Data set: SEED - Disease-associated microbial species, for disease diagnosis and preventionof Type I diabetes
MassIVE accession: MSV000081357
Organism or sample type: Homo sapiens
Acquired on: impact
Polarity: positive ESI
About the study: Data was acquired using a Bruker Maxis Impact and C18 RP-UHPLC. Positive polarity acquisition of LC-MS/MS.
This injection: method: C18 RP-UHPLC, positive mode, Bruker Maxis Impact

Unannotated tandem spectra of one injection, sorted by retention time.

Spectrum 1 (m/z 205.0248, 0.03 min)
84.960 <100>
98.987 <45>
174.986 <36>
163.002 <30>
135.008 <27>
116.997 <26>
144.991 <24>
184.970 <14>
102.971 <12>
181.015 <11>
153.016 <10>
156.972 <9>
120.981 <6>
179.002 <5>

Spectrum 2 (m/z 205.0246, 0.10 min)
84.960 <100>
98.986 <54>
116.997 <38>
174.985 <34>
102.970 <29>
135.008 <26>
163.003 <21>
144.992 <20>
153.019 <14>
156.973 <11>
181.013 <11>
184.971 <9>
120.981 <7>
122.969 <7>

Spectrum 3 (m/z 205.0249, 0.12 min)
84.960 <100>
98.986 <45>
174.986 <42>
116.997 <30>
163.003 <28>
102.970 <21>
144.992 <17>
135.009 <16>
184.971 <14>
156.976 <12>
105.033 <9>
181.011 <9>
153.016 <6>
120.981 <5>

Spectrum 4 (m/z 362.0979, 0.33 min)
203.053 <100>
185.042 <20>
127.039 <16>
200.044 <14>
191.041 <10>
85.028 <9>
219.016 <8>
145.049 <7>
155.029 <6>
279.038 <5>
97.029 <5>
177.008 <5>
261.031 <5>
201.010 <5>

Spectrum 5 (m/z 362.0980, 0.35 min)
203.052 <100>
185.041 <20>
127.039 <13>
219.019 <13>
191.040 <12>
189.008 <12>
145.049 <9>
200.043 <8>
155.032 <8>
193.000 <7>
163.068 <6>
177.008 <6>
174.989 <6>
149.025 <5>

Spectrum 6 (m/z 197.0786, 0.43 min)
126.055 <100>
174.985 <42>
111.032 <14>
147.035 <13>
152.070 <11>
156.976 <11>
83.036 <10>
110.978 <9>
138.961 <8>
128.984 <8>
129.019 <8>
146.997 <8>
173.011 <7>
138.054 <7>

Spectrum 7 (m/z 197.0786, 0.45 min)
126.055 <100>
174.983 <39>
111.031 <26>
147.032 <17>
176.979 <15>
152.071 <15>
156.975 <12>
105.038 <11>
129.020 <10>
191.026 <10>
125.001 <8>
83.036 <8>
153.078 <8>
155.004 <8>

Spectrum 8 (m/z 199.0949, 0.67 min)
174.984 <100>
176.979 <33>
156.973 <25>
194.992 <22>
138.964 <16>
158.970 <15>
175.988 <11>
95.048 <10>
137.027 <10>
106.992 <10>
125.001 <9>
171.035 <9>
175.968 <8>
192.991 <7>

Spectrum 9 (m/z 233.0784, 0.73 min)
216.941 <100>
215.090 <91>
84.962 <68>
203.058 <54>
198.931 <52>
189.045 <51>
158.928 <46>
171.033 <46>
157.016 <43>
187.023 <40>
163.025 <38>
215.020 <37>
231.082 <37>
169.017 <35>

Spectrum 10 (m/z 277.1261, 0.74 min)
234.952 <100>
252.964 <34>
259.117 <24>
215.059 <15>
203.060 <12>
189.044 <11>
277.124 <10>
233.070 <10>
185.050 <10>
236.948 <9>
235.952 <8>
216.941 <8>
221.071 <8>
198.931 <7>

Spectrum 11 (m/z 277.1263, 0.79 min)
234.952 <100>
259.116 <38>
252.963 <34>
207.055 <12>
198.932 <12>
216.940 <11>
233.070 <10>
203.061 <10>
215.059 <10>
277.125 <10>
189.042 <9>
235.952 <8>
236.953 <8>
275.111 <6>

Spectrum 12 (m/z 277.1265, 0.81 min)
234.952 <100>
259.117 <43>
252.964 <34>
277.125 <18>
207.053 <16>
216.942 <15>
235.954 <14>
189.044 <11>
198.932 <11>
233.070 <10>
215.057 <8>
236.952 <8>
260.118 <8>
233.969 <7>

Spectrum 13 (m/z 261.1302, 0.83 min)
261.131 <100>
198.997 <21>
234.952 <15>
236.946 <10>
200.996 <10>
171.034 <9>
159.036 <9>
248.942 <8>
217.003 <8>
203.056 <8>
84.960 <7>
244.938 <7>
252.964 <7>
207.057 <7>

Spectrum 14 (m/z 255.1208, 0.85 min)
234.952 <100>
252.959 <39>
235.952 <18>
198.928 <15>
116.998 <11>
216.941 <10>
171.031 <10>
236.947 <9>
255.119 <8>
98.986 <8>
187.028 <8>
201.045 <6>
231.055 <6>
174.983 <6>

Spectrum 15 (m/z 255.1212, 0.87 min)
234.951 <100>
252.961 <42>
216.941 <19>
235.950 <18>
198.930 <14>
189.043 <11>
236.950 <10>
213.038 <10>
207.055 <8>
116.995 <7>
255.120 <7>
205.039 <7>
98.984 <7>
171.033 <7>

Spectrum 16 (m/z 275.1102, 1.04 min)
234.952 <100>
252.962 <27>
275.110 <23>
216.940 <14>
259.116 <12>
235.951 <8>
198.930 <8>
231.078 <6>
217.075 <6>
258.965 <6>
236.952 <5>
158.928 <5>
187.033 <5>
143.036 <4>

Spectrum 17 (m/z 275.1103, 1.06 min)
234.952 <100>
252.963 <33>
275.111 <33>
259.115 <23>
216.941 <18>
235.953 <11>
217.077 <9>
187.029 <7>
236.945 <7>
231.084 <6>
217.105 <5>
159.032 <5>
191.053 <5>
171.085 <4>

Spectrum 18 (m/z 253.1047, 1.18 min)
234.952 <100>
216.941 <19>
139.040 <15>
198.929 <12>
203.061 <10>
235.953 <10>
236.950 <9>
185.048 <8>
227.027 <8>
146.999 <6>
253.104 <6>
116.996 <6>
247.047 <6>
110.974 <5>

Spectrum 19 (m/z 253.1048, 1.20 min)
234.951 <100>
139.038 <21>
216.941 <13>
198.932 <10>
227.023 <9>
185.048 <9>
247.049 <9>
235.952 <9>
203.059 <8>
236.948 <7>
116.996 <6>
197.010 <6>
174.985 <5>
183.032 <5>

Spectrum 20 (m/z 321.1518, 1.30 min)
303.142 <100>
321.150 <42>
139.039 <10>
304.150 <9>
248.937 <8>
212.920 <7>
266.950 <7>
247.050 <7>
215.025 <6>
231.052 <6>
319.138 <5>
229.041 <5>
234.967 <5>
84.962 <4>

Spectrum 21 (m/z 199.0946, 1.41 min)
174.983 <100>
176.981 <49>
156.973 <26>
194.991 <20>
95.049 <17>
158.969 <16>
138.963 <13>
174.003 <13>
106.992 <13>
91.055 <12>
175.982 <11>
197.012 <9>
192.994 <9>
120.957 <8>

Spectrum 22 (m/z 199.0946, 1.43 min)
174.984 <100>
176.982 <67>
158.968 <23>
156.976 <20>
194.991 <18>
106.990 <14>
140.960 <10>
175.986 <9>
138.962 <9>
95.051 <9>
120.952 <7>
192.984 <7>
124.997 <7>
157.974 <7>

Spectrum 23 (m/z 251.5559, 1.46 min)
234.953 <100>
139.039 <48>
216.942 <22>
227.023 <18>
123.044 <17>
128.986 <15>
245.034 <14>
209.012 <11>
235.953 <10>
110.976 <9>
174.025 <9>
198.926 <9>
215.024 <8>
147.042 <8>

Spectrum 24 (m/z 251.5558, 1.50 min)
234.952 <100>
139.039 <66>
227.026 <28>
216.942 <21>
245.033 <15>
198.929 <12>
123.043 <11>
209.012 <11>
110.977 <10>
146.994 <10>
147.045 <9>
197.011 <9>
98.976 <9>
150.026 <9>

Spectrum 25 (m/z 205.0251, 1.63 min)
84.959 <100>
98.986 <56>
163.003 <31>
116.997 <29>
174.986 <26>
102.970 <24>
135.009 <23>
144.991 <20>
123.081 <11>
178.999 <11>
184.969 <11>
181.016 <11>
138.992 <10>
120.981 <10>

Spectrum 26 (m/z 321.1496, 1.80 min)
303.143 <100>
217.040 <72>
319.136 <68>
235.049 <66>
321.150 <36>
199.028 <22>
261.132 <14>
304.144 <13>
230.928 <11>
266.950 <11>
173.049 <10>
218.042 <10>
248.940 <9>
181.018 <8>

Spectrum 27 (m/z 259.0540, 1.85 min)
217.039 <100>
234.951 <100>
199.028 <42>
252.960 <35>
235.051 <33>
198.997 <30>
181.017 <19>
216.943 <14>
248.942 <12>
235.948 <12>
241.038 <10>
181.048 <10>
157.019 <10>
236.957 <10>

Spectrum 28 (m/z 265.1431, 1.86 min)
163.003 <100>
144.992 <88>
98.986 <48>
84.960 <37>
181.014 <32>
234.952 <30>
116.995 <21>
135.007 <17>
217.036 <16>
120.979 <15>
215.024 <15>
139.075 <13>
244.934 <12>
252.965 <11>

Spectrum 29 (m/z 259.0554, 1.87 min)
217.039 <100>
234.951 <78>
199.028 <59>
235.048 <54>
252.961 <36>
198.996 <21>
236.949 <19>
181.017 <18>
215.058 <16>
197.049 <16>
216.941 <13>
200.992 <12>
248.940 <12>
153.020 <10>

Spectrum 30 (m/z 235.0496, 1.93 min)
216.940 <100>
198.930 <97>
215.021 <69>
197.012 <34>
105.036 <33>
98.974 <31>
199.025 <30>
184.969 <28>
217.938 <27>
145.018 <26>
217.039 <25>
116.984 <23>
110.974 <23>
174.987 <22>

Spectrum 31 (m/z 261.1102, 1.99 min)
217.040 <100>
199.028 <47>
235.049 <43>
198.996 <26>
234.953 <22>
181.015 <19>
200.993 <18>
236.949 <15>
191.060 <13>
218.042 <12>
98.975 <12>
163.004 <11>
200.034 <11>
248.937 <10>

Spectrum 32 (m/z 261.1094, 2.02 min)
217.038 <100>
235.049 <53>
199.029 <48>
234.952 <34>
198.997 <33>
181.017 <27>
244.936 <23>
173.050 <18>
235.951 <18>
155.038 <14>
248.943 <13>
252.964 <13>
84.957 <12>
171.033 <11>

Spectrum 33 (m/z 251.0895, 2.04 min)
234.951 <100>
216.942 <14>
198.930 <8>
235.951 <6>
105.033 <4>
197.021 <3>
173.045 <3>
84.960 <3>
184.968 <3>
248.949 <3>
174.979 <3>
215.022 <3>

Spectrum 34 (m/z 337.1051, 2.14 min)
337.104 <100>
258.964 <58>
250.939 <18>
198.995 <17>
294.920 <16>
276.973 <15>
214.920 <14>
232.928 <14>
312.929 <12>
233.969 <11>
259.961 <10>
217.008 <10>
308.906 <7>
240.954 <7>

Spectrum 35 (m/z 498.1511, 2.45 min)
185.081 <100>
153.055 <18>
251.126 <15>
317.086 <9>
186.085 <8>
403.093 <8>
268.072 <8>
281.138 <8>
197.082 <7>
471.112 <7>
283.151 <7>
227.092 <7>
170.058 <7>
209.082 <6>

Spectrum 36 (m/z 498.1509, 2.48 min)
185.081 <100>
153.054 <18>
251.125 <18>
268.071 <11>
317.084 <10>
259.065 <10>
403.092 <10>
186.084 <9>
170.058 <8>
283.153 <8>
209.081 <8>
227.091 <7>
154.063 <6>
281.137 <6>

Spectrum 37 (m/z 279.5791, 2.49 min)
124.087 <100>
204.044 <64>
108.044 <55>
156.012 <52>
153.055 <42>
185.081 <40>
92.049 <29>
98.976 <21>
154.062 <20>
169.050 <20>
213.114 <20>
170.057 <18>
128.986 <17>
186.034 <15>

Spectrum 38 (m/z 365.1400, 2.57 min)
363.162 <100>
305.158 <33>
347.169 <23>
306.158 <6>
307.039 <5>
275.117 <4>
335.048 <4>
199.062 <4>
219.055 <3>
353.057 <3>
289.031 <3>
303.110 <3>
180.043 <3>
336.046 <2>

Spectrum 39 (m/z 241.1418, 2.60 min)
241.141 <100>
217.075 <76>
199.064 <35>
225.045 <26>
197.047 <21>
181.053 <21>
171.031 <19>
153.024 <17>
235.086 <14>
105.069 <14>
207.032 <12>
183.032 <11>
135.081 <10>
215.062 <10>

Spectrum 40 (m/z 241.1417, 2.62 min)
241.143 <100>
217.074 <78>
199.066 <41>
225.043 <19>
233.068 <18>
181.053 <18>
126.056 <16>
171.033 <14>
123.080 <12>
215.061 <12>
189.047 <11>
203.058 <10>
207.033 <10>
197.047 <9>

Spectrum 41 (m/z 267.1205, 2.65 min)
267.120 <100>
217.075 <77>
199.066 <36>
243.054 <35>
261.065 <34>
163.002 <21>
225.044 <19>
144.993 <18>
98.986 <16>
84.960 <15>
209.077 <14>
181.012 <13>
171.034 <13>
181.054 <12>

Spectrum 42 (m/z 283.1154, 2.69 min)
283.116 <100>
281.136 <50>
265.142 <37>
217.075 <14>
233.070 <14>
215.060 <9>
124.087 <9>
261.066 <8>
243.055 <6>
199.065 <5>
206.040 <5>
177.138 <4>
281.100 <4>
181.052 <3>

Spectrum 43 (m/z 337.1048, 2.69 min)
337.106 <100>
258.964 <56>
294.919 <21>
277.105 <17>
335.147 <16>
233.070 <12>
232.931 <11>
123.079 <10>
149.097 <9>
285.098 <9>
312.926 <9>
198.995 <9>
95.086 <9>
158.998 <9>

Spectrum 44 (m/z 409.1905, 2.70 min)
409.188 <100>
391.194 <55>
407.188 <27>
392.197 <10>
347.169 <2>
393.198 <2>
345.188 <2>
203.054 <1>
98.976 <1>

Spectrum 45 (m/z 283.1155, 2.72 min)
283.116 <100>
265.141 <57>
281.136 <41>
233.068 <7>
266.144 <7>
217.075 <3>
177.136 <3>
245.071 <3>
105.071 <2>
165.087 <2>
215.060 <2>
179.003 <2>
181.051 <2>
197.047 <2>

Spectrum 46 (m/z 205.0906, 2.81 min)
163.028 <100>
181.038 <89>
161.064 <70>
145.018 <54>
119.001 <53>
84.959 <48>
100.990 <47>
137.012 <47>
183.078 <46>
189.042 <45>
139.052 <43>
126.043 <37>
98.986 <36>
148.058 <31>

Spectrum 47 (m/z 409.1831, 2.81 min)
407.189 <100>
409.185 <32>
349.183 <26>
391.196 <3>
350.189 <3>

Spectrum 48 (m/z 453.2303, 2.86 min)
453.231 <100>
435.220 <70>
451.215 <35>
436.221 <15>
437.227 <3>
391.196 <2>
389.218 <2>

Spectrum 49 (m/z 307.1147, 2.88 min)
307.115 <100>
305.134 <22>
181.050 <13>
167.069 <13>
235.090 <8>
289.140 <8>
215.069 <8>
247.088 <7>
151.043 <6>
291.125 <6>
217.061 <6>
95.049 <6>
289.096 <5>
201.043 <5>

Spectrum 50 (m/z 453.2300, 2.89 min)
453.231 <100>
435.219 <68>
451.215 <62>
436.221 <17>
239.125 <6>
391.194 <6>
283.154 <4>
181.048 <4>
389.216 <4>
450.222 <3>
251.127 <3>
225.109 <3>
437.227 <2>
281.134 <2>

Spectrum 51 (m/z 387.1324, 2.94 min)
231.054 <100>
249.064 <95>
213.043 <37>
232.058 <8>
250.068 <8>
195.033 <7>
387.134 <5>
193.038 <4>
214.047 <3>
175.028 <2>
267.075 <2>
385.219 <2>

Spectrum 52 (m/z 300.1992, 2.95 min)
231.054 <100>
249.064 <64>
202.108 <47>
102.091 <42>
213.043 <37>
123.116 <26>
145.049 <20>
216.123 <18>
159.064 <15>
195.032 <11>
99.043 <10>
232.058 <9>
81.070 <9>
115.039 <8>

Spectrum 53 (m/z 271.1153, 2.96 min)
231.054 <100>
271.114 <62>
215.128 <61>
213.043 <49>
249.064 <37>
193.039 <20>
195.033 <15>
175.029 <15>
247.027 <12>
157.017 <9>
189.045 <8>
171.030 <8>
229.015 <7>
232.058 <7>

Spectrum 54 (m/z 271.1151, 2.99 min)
231.054 <100>
215.128 <68>
271.115 <54>
213.043 <50>
249.064 <38>
193.037 <23>
195.032 <20>
175.026 <13>
247.025 <10>
125.096 <10>
107.084 <8>
157.018 <8>
171.034 <7>
229.016 <7>

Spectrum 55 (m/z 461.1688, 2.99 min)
305.091 <100>
249.064 <51>
231.054 <41>
287.080 <37>
306.094 <14>
213.043 <12>
247.086 <6>
288.084 <5>
232.058 <4>
250.067 <4>
271.116 <3>
195.033 <2>
229.075 <2>

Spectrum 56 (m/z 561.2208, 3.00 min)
387.133 <100>
249.064 <78>
231.054 <43>
388.136 <17>
213.044 <10>
250.069 <7>
405.142 <6>
389.139 <4>
232.058 <4>

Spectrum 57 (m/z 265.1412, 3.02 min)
265.140 <100>
207.099 <45>
217.075 <24>
235.086 <18>
199.064 <16>
163.002 <13>
131.085 <12>
263.121 <10>
215.059 <8>
84.959 <8>
98.985 <7>
145.100 <7>
249.146 <7>
144.991 <7>

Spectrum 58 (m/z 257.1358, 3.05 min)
217.075 <100>
235.084 <50>
199.064 <41>
257.135 <31>
233.070 <23>
215.059 <21>
234.951 <14>
181.053 <13>
133.101 <10>
149.095 <9>
215.023 <9>
131.001 <8>
252.961 <7>
203.058 <7>

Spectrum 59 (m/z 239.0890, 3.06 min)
217.075 <100>
235.084 <47>
199.065 <37>
233.070 <22>
215.059 <18>
181.053 <14>
151.039 <13>
105.031 <11>
239.093 <11>
95.085 <11>
218.080 <10>
149.009 <10>
105.070 <10>
107.085 <10>

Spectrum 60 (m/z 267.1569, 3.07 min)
267.157 <100>
159.081 <31>
249.112 <29>
129.069 <19>
204.078 <18>
187.075 <18>
265.142 <16>
131.086 <15>
144.056 <13>
157.065 <12>
170.072 <12>
161.095 <10>
141.069 <9>
171.080 <8>

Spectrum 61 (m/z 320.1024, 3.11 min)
98.975 <100>
167.070 <98>
181.050 <50>
116.985 <45>
249.112 <43>
159.081 <39>
158.997 <34>
177.006 <33>
187.072 <29>
219.102 <24>
168.074 <21>
189.091 <19>
181.086 <18>
173.061 <16>

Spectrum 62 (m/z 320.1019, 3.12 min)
98.975 <100>
181.049 <96>
167.071 <79>
249.111 <48>
219.100 <40>
116.985 <38>
291.038 <30>
134.995 <29>
187.075 <28>
158.996 <27>
177.006 <24>
159.080 <24>
232.024 <22>
204.075 <22>

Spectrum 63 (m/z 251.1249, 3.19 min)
251.126 <100>
234.948 <22>
131.086 <13>
243.085 <10>
189.042 <9>
216.942 <9>
133.103 <8>
215.025 <8>
151.037 <7>
197.011 <7>
199.066 <7>
203.058 <7>
137.056 <7>
145.102 <7>

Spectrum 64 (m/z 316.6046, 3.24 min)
149.059 <100>
249.112 <65>
247.085 <63>
167.070 <50>
98.975 <43>
105.033 <35>
229.075 <33>
187.074 <29>
159.081 <28>
110.974 <24>
116.985 <22>
128.985 <22>
219.101 <21>
231.094 <19>

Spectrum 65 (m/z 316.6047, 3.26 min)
249.112 <100>
149.060 <94>
167.070 <78>
98.975 <74>
187.075 <54>
159.080 <52>
110.975 <40>
116.986 <39>
146.997 <37>
105.033 <37>
247.085 <34>
219.101 <33>
181.050 <32>
232.025 <29>

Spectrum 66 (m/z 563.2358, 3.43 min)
319.106 <100>
301.096 <38>
263.080 <24>
320.110 <14>
245.069 <13>
563.236 <7>
302.099 <6>
227.059 <4>
321.111 <3>
285.130 <2>
264.083 <2>

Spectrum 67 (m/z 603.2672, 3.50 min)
415.163 <100>
263.080 <53>
245.069 <26>
416.167 <21>
227.059 <7>
264.083 <6>
433.174 <5>
417.168 <4>
281.090 <3>
246.073 <3>

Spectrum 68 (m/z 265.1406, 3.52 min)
265.140 <100>
145.063 <24>
245.069 <20>
190.062 <19>
173.059 <12>
249.147 <12>
217.085 <11>
125.059 <11>
149.095 <10>
227.060 <9>
263.079 <8>
209.116 <7>
189.043 <7>
155.058 <7>

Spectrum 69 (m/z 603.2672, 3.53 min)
415.163 <100>
263.080 <56>
245.069 <27>
416.167 <21>
227.059 <8>
264.083 <6>
433.173 <5>
417.168 <4>
281.090 <4>
246.073 <3>

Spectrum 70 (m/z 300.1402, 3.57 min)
107.049 <100>
133.065 <12>
231.088 <10>
187.111 <8>
147.080 <7>
108.052 <7>
209.116 <7>
249.099 <6>
245.068 <6>
161.096 <5>
263.078 <5>
98.975 <5>
145.064 <5>
177.009 <4>

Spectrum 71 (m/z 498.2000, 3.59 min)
107.049 <100>
268.096 <76>
185.046 <25>
291.090 <19>
133.064 <17>
355.121 <16>
177.007 <16>
187.111 <16>
158.996 <15>
309.100 <15>
259.090 <12>
281.154 <11>
225.043 <9>
147.080 <8>

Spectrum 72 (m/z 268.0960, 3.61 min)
107.048 <100>
249.146 <37>
98.974 <28>
225.044 <23>
125.059 <20>
207.032 <18>
145.100 <15>
191.108 <15>
209.118 <14>
158.995 <14>
116.985 <11>
123.082 <11>
163.111 <11>
149.095 <10>

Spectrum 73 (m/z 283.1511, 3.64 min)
283.151 <100>
281.172 <12>
107.049 <10>
281.135 <8>
111.044 <7>
257.104 <7>
225.147 <6>
105.034 <5>
253.088 <5>
133.064 <4>
165.071 <4>
181.120 <4>
259.088 <4>
181.048 <4>

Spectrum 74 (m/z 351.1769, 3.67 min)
351.176 <100>
333.165 <12>
215.022 <10>
349.162 <9>
105.033 <7>
349.194 <7>
197.014 <5>
285.065 <5>
267.054 <5>
179.000 <4>
223.129 <3>
230.068 <3>
209.078 <2>
287.015 <2>

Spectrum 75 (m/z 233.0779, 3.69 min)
233.079 <100>
215.022 <94>
105.033 <81>
197.012 <76>
216.025 <39>
179.000 <38>
95.049 <28>
198.015 <26>
160.990 <23>
106.038 <19>
180.004 <17>
219.014 <15>
201.003 <15>
161.996 <12>

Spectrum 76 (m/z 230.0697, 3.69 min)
215.022 <100>
105.033 <80>
197.012 <65>
179.001 <39>
149.059 <34>
160.991 <18>
95.048 <11>
216.025 <7>
163.028 <7>
106.037 <6>
77.039 <5>
198.016 <5>
181.036 <5>
150.063 <5>

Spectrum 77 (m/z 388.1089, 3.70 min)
181.049 <100>
215.022 <36>
197.011 <23>
285.063 <23>
105.033 <17>
153.054 <15>
267.053 <14>
179.001 <13>
182.053 <10>
160.989 <9>
185.080 <8>
163.027 <5>
125.058 <5>
301.058 <4>

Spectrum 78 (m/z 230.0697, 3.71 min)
215.022 <100>
105.033 <91>
197.012 <70>
149.059 <42>
179.001 <41>
160.990 <18>
95.048 <13>
77.039 <10>
163.027 <7>
106.036 <7>
216.026 <6>
150.062 <5>
181.038 <5>
198.017 <5>

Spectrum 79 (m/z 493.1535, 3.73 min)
181.049 <100>
151.038 <80>
281.135 <58>
233.077 <55>
285.064 <40>
185.082 <38>
267.055 <31>
215.021 <28>
301.096 <24>
273.100 <24>
283.150 <24>
491.223 <21>
491.260 <20>
299.081 <18>

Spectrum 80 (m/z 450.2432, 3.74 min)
450.244 <100>
447.235 <21>
447.736 <12>
133.085 <5>
89.060 <5>
448.238 <4>
425.220 <3>
251.079 <3>
277.097 <2>
177.112 <2>
207.053 <2>
144.077 <2>
233.075 <2>
240.113 <2>

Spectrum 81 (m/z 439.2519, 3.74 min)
437.249 <100>
233.078 <65>
89.059 <29>
133.085 <25>
177.111 <19>
247.084 <18>
231.098 <13>
436.235 <12>
144.076 <9>
229.076 <9>
181.049 <7>
287.115 <6>
301.095 <6>
285.119 <6>

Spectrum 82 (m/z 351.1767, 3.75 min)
351.177 <100>
349.162 <17>
349.198 <15>
333.166 <8>
237.109 <6>
181.048 <4>
301.093 <3>
247.085 <3>
235.096 <3>
335.216 <2>
149.058 <2>
335.181 <2>
275.127 <2>
333.205 <2>

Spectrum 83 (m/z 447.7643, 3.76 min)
133.084 <100>
89.059 <80>
177.111 <61>
247.085 <46>
301.096 <45>
251.079 <44>
277.095 <41>
233.075 <40>
425.223 <32>
433.220 <29>
240.114 <28>
445.238 <28>
262.125 <27>
196.088 <26>

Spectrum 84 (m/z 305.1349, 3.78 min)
305.136 <100>
181.121 <20>
111.044 <14>
163.112 <13>
153.128 <13>
191.105 <11>
145.100 <9>
227.127 <8>
303.121 <7>
301.095 <7>
209.117 <6>
285.120 <6>
245.070 <5>
111.081 <5>

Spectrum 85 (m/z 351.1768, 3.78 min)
351.177 <100>
349.161 <18>
349.196 <11>
333.165 <7>
333.205 <6>
237.110 <3>
301.095 <3>
235.092 <3>
209.077 <2>
181.050 <2>
293.169 <1>
335.186 <1>
247.083 <1>
295.151 <1>

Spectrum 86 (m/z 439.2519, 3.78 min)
437.249 <100>
301.094 <13>
436.242 <6>
233.078 <6>
285.117 <5>
247.085 <4>
319.104 <4>
283.088 <4>
229.075 <3>
181.047 <3>
421.216 <3>
395.205 <3>
419.235 <3>
287.111 <2>

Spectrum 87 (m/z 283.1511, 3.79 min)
283.152 <100>
281.172 <39>
273.100 <36>
257.105 <35>
255.090 <21>
245.068 <21>
239.097 <18>
275.116 <16>
217.078 <15>
265.143 <14>
119.084 <12>
227.058 <12>
265.073 <12>
205.122 <12>

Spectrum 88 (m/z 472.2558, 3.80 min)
472.257 <100>
469.247 <18>
469.749 <11>
470.249 <5>
133.085 <4>
177.112 <4>
89.059 <3>
277.096 <3>
275.081 <2>
251.077 <2>
301.096 <2>
144.077 <2>
261.104 <2>
470.754 <2>

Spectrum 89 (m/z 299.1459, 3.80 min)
299.146 <100>
247.084 <62>
257.069 <45>
275.079 <44>
229.076 <40>
239.057 <23>
107.086 <22>
211.066 <20>
283.087 <19>
205.122 <19>
257.105 <18>
263.103 <18>
163.113 <18>
95.084 <18>

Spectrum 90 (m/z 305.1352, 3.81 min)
305.135 <100>
245.071 <10>
303.120 <9>
263.079 <9>
181.121 <9>
247.084 <7>
153.127 <6>
217.075 <6>
163.113 <6>
227.059 <5>
189.043 <5>
81.069 <5>
215.023 <4>
143.084 <4>

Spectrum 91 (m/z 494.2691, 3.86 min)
494.269 <100>
491.259 <13>
491.762 <7>
133.085 <4>
492.264 <3>
89.059 <3>
267.156 <2>
177.112 <2>
233.073 <2>
265.140 <2>
144.076 <1>
469.749 <1>
251.077 <1>
492.768 <1>
